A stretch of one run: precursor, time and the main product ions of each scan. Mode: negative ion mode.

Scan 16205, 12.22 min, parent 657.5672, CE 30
93.232:1000  70.722:995  172.746:953  469.652:943  109.137:903

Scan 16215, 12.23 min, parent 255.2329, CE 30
255.232:1000  87.009:8

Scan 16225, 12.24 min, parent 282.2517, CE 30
282.252:1000  108.905:83  168.005:80  163.489:78  66.816:74  151.448:71  82.541:70  237.653:65

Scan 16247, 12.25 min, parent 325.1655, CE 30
281.214:1000  151.187:792

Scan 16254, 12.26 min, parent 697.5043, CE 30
527.306:1000  81.732:951  78.931:903

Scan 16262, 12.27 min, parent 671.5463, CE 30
169.697:1000  207.269:975  274.611:927  86.697:807

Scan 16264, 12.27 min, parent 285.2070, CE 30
285.208:1000  59.014:555

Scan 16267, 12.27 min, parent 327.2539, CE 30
327.257:1000  59.014:457  105.940:203  183.189:165

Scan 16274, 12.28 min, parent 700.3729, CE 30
359.184:1000  360.185:135  466.157:115  624.189:110

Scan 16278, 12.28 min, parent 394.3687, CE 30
394.366:1000  141.918:189  152.820:185  118.977:181  105.141:179

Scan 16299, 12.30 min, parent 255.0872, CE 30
87.009:1000

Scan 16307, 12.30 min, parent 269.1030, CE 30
269.106:1000  223.859:896

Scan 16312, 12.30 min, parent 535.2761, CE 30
59.014:1000  436.062:621  76.829:496  60.233:494

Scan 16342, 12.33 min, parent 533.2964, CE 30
401.867:1000  240.279:959  150.010:879  98.977:870  418.350:835  104.914:806

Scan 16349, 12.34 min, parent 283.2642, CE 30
283.264:1000  283.196:19  283.306:17  283.158:9

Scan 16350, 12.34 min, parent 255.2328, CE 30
255.232:1000  104.970:7

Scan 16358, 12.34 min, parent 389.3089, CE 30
59.014:1000  54.999:80  146.813:72  60.969:66

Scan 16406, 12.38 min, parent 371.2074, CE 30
59.014:1000  338.052:374  320.996:357  109.978:351  356.374:342

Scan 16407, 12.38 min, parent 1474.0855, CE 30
253.217:1000  269.249:427  702.511:396  703.516:323  254.221:309  267.231:307  281.249:188  1451.787:156  182.089:151  246.277:150  223.191:149  514.920:142

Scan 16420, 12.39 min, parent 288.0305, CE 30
59.014:1000  227.974:126  203.974:91  185.964:50

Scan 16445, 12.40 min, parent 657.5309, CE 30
302.213:1000  374.332:992  88.106:980  608.264:891

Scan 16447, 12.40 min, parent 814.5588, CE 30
281.248:1000  295.265:668  814.564:316  307.265:270  262.923:117  269.248:115  638.909:105  193.971:99  370.153:96  459.020:92  219.749:89  700.988:88

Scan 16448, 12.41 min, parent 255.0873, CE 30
211.133:1000

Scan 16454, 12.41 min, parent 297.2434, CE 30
297.244:1000  82.007:51

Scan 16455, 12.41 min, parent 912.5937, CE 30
141.017:1000  281.247:56  96.781:36  234.872:35  222.322:34

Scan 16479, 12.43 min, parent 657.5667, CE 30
107.092:1000  73.030:990  222.733:966  78.543:965  86.578:934  191.763:860

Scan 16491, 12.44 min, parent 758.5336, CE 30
267.233:1000  282.252:766  281.249:700  283.259:384  268.236:308  253.218:220  269.241:130  224.071:63  281.285:48  508.301:44  339.001:39  279.232:39  227.034:38  117.909:35  267.201:31  281.212:24

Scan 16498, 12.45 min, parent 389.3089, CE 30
59.014:1000  144.614:69  243.335:63  51.224:57  132.706:56  151.718:55  58.355:51  169.709:50  53.342:48

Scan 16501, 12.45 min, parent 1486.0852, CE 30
267.233:1000  714.521:184  268.236:164  844.559:100  1153.078:98

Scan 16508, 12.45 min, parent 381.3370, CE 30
381.342:1000  86.965:195  124.859:168  92.093:164  324.905:161  199.912:148

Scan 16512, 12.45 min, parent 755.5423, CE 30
281.249:1000  267.233:515  279.233:315  280.236:219  755.539:133  277.123:55  495.480:38  281.208:38  168.044:38  295.267:37  492.313:37  224.069:34  146.083:25  253.217:25  474.301:24

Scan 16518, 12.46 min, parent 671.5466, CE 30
262.869:1000  411.234:922  89.013:911  138.724:901  165.357:893  84.230:856  119.722:855  136.205:841  118.756:775

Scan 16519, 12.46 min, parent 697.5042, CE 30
85.943:1000  329.301:852  76.152:826

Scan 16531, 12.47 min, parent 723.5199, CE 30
277.217:1000  78.084:892  106.666:782  92.748:712  319.771:705

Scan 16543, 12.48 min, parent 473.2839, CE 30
473.283:1000  59.014:280  447.051:77  422.692:69  110.926:68  441.040:68  223.195:67  434.207:66  387.219:64

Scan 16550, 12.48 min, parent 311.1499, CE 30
223.208:1000  78.076:600  104.932:514

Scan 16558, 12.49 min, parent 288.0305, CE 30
59.014:1000  227.972:138  203.974:99  185.962:33  228.980:26

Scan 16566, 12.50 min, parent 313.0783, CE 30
91.022:1000  59.014:233  87.009:95  74.991:46

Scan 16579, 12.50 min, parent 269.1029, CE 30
57.034:1000

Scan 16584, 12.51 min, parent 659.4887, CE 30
342.143:1000  100.099:958  84.947:949  235.158:939  209.055:920  86.865:900  97.129:898  262.206:896  448.884:896  122.015:882  547.842:874  127.862:851  271.751:851  547.557:850  515.605:832  529.958:827  79.931:816  167.918:812

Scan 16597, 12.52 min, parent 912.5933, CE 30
141.017:1000  535.632:62  201.378:53  450.578:51  321.877:50  144.694:49  245.688:48  163.773:45

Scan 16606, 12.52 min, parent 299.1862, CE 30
299.188:1000  59.014:905  281.210:371  278.938:317

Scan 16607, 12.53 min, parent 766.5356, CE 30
279.233:1000  280.237:653  302.221:626  308.269:415  284.268:379  303.224:375  283.265:359  285.272:312  307.266:283  301.219:270  111.046:224  277.218:214  196.039:195  653.608:178  305.252:144  523.543:139  259.235:128  281.249:126

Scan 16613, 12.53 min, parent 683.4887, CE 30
361.321:1000  133.252:861  205.834:839  79.807:799  122.267:790  139.759:741

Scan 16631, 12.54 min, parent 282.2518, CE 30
282.252:1000  59.427:86  230.326:82  51.803:78  179.305:78  145.384:71  63.858:67

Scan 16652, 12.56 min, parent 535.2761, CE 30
59.014:1000  73.029:809  79.908:571  113.366:508

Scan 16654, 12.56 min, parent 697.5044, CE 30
118.028:1000  277.220:923  255.198:920  289.163:894  88.029:776

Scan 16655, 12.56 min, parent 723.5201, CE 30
76.950:1000  78.119:983  77.402:915  165.110:888  443.680:873

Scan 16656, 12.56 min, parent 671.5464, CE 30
608.447:1000  265.463:957  178.765:952  475.161:826  133.265:731

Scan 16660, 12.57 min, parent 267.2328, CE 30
267.233:1000  78.032:56

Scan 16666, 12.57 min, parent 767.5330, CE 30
302.221:1000  279.233:815  303.224:783  284.268:772  301.217:579  283.264:536  285.271:531  280.236:449  281.249:310  767.532:296  304.226:290  307.265:271  258.232:270  305.249:242  306.253:206  308.269:185  277.221:152  140.012:146

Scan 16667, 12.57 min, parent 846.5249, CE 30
301.217:1000  283.264:469  257.227:204  764.516:191  302.221:95  480.311:87  196.038:54  765.520:52  298.080:41  347.331:40  140.835:33

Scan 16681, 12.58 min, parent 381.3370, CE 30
381.337:1000  177.669:180  51.018:147  53.208:134  50.594:114

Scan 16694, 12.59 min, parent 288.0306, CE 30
59.014:1000  227.972:175  203.974:134  185.962:58  62.956:26

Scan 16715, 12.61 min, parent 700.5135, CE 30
281.248:1000  269.249:412  348.013:296  404.770:268

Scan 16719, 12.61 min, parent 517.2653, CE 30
59.014:1000  113.061:456  97.066:403  397.699:301

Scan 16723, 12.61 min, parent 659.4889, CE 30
647.218:1000  296.193:933  458.441:891  77.962:783

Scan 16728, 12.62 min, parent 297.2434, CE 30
297.243:1000  263.746:35

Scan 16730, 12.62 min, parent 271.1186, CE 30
271.121:1000  87.008:540  59.014:503  91.974:411

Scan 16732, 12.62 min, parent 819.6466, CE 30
296.269:1000  281.250:817  295.265:623  746.556:618  282.254:543  255.233:522  680.521:371  114.059:364  94.084:339  305.245:319  256.885:312

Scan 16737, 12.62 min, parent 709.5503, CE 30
288.293:1000  241.217:353  709.558:99  289.296:49  140.012:31  257.278:30  438.265:30  129.863:30  341.381:30  88.031:27

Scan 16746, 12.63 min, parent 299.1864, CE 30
59.014:1000  87.009:859  281.212:597

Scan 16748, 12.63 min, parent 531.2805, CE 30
59.014:1000  314.994:619  326.782:608

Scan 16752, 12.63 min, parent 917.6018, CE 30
100.934:1000  158.975:667  159.067:70  247.877:70  870.906:66

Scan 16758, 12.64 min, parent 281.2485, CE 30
281.249:1000  218.919:15

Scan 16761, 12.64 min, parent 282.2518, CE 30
282.251:1000  214.911:81  86.015:81  64.919:80  83.050:76  205.200:74  67.977:71

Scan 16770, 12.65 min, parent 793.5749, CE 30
305.249:1000  281.249:318  291.232:106  532.711:94  295.266:86  790.620:83  722.907:80  290.184:75  290.756:71

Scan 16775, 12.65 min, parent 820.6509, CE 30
281.250:1000  282.253:847  746.563:576  295.267:447  256.238:442  255.234:407  296.269:329  760.630:302  283.256:281  348.154:245  257.242:234  241.215:217

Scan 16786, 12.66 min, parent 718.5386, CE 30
269.248:1000  241.217:665  242.222:143  558.948:132  77.055:127  116.988:124  561.862:123

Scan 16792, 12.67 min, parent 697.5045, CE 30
96.314:1000  473.786:922  170.550:881  76.598:722  153.067:690

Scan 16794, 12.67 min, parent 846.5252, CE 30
301.217:1000  283.263:552  764.522:252  257.228:172  480.310:127  302.220:82  196.039:57  140.012:37  372.840:31  123.081:29

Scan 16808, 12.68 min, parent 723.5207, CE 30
275.203:1000  276.206:835  254.261:371  253.949:331  508.421:310  84.886:302  144.041:292  274.781:273

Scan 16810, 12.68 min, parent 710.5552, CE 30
288.292:1000  289.296:978  241.218:292  606.698:171  157.144:163  258.124:159

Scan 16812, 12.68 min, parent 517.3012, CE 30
59.014:1000  299.187:411  87.008:378  79.262:369  85.141:345  75.126:323

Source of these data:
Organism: Caenorhabditis elegans
Mass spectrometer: Thermo Orbitrap ID-X Tribrid
Sample: method: negative mode lipidomics, C18; material: whole worms (day 1 adults); genotype: wild type; medium: NGM plates with OP50, 51 mM NaCl; time: day 1 adult; chromatography: Reversed phase; Thermo Accucore Vanquish C18+ UHPLC (100 x 2.1mm, 1.5um)
Title: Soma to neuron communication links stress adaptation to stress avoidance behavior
